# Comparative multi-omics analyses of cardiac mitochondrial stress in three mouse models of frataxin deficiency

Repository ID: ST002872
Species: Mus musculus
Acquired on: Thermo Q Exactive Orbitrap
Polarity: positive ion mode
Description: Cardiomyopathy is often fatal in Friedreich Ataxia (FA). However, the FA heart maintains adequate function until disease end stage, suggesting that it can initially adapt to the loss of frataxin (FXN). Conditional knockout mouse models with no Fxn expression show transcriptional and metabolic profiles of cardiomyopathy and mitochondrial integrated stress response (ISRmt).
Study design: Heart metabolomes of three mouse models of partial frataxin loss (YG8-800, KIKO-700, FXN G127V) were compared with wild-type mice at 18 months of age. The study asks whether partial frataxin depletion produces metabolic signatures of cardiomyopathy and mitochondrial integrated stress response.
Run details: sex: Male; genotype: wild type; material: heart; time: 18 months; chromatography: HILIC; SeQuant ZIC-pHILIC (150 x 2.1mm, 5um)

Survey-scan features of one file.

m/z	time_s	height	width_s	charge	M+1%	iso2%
365.157	144	1.6e5	10	-	-	-
135.102	144	5.3e4	9	-	-	-
148.112	144	3.4e4	12	-	-	-
166.123	144	2.8e4	13	-	-	-
442.353	145	1.6e5	22	1	28	-
181.097	145	3.3e4	181	-	-	-
298.222	145	3.1e4	6	-	-	-
367.196	146	8.3e4	10	-	-	-
344.039	146	3.1e4	6	-	-	-
207.149	148	3.8e5	13	-	-	-
440.337	148	2.7e5	22	1	28	-
322.057	148	2.7e5	10	1	19	-
384.223	148	1.4e5	13	1	24	-
412.254	148	1.4e5	10	-	-	-
187.144	148	1.3e5	10	-	-	-
351.002	148	5.4e4	24	-	-	-
462.291	148	5.3e4	12	-	-	-
389.178	148	4.2e4	9	-	-	-
74.071	148	3.7e4	10	-	-	-
200.128	148	3.6e4	12	-	-	-
284.972	148	3.6e4	13	-	-	-
115.123	148	3.4e4	107	-	-	-
268.998	149	1.9e5	15	-	-	-
321.131	149	1.3e5	8	-	-	-
178.123	149	1.0e5	22	-	-	-
358.295	149	4.9e4	18	-	-	-
454.293	149	4.1e4	26	-	-	-
417.341	149	4.1e4	21	-	-	-
179.128	149	3.6e4	9	-	-	-
199.108	149	3.6e4	62	-	-	-
162.091	150	2.6e5	9	-	-	-
366.264	150	1.5e5	17	-	-	-
209.138	150	8.9e4	8	-	-	-
199.144	150	7.9e4	15	-	-	-
356.280	150	6.4e4	18	-	-	-
438.322	150	6.4e4	19	-	-	-
254.196	150	4.5e4	6	-	-	-
433.004	150	3.6e4	10	-	-	-
512.238	150	3.1e4	5	-	-	-
126.091	150	3.1e4	135	-	-	-
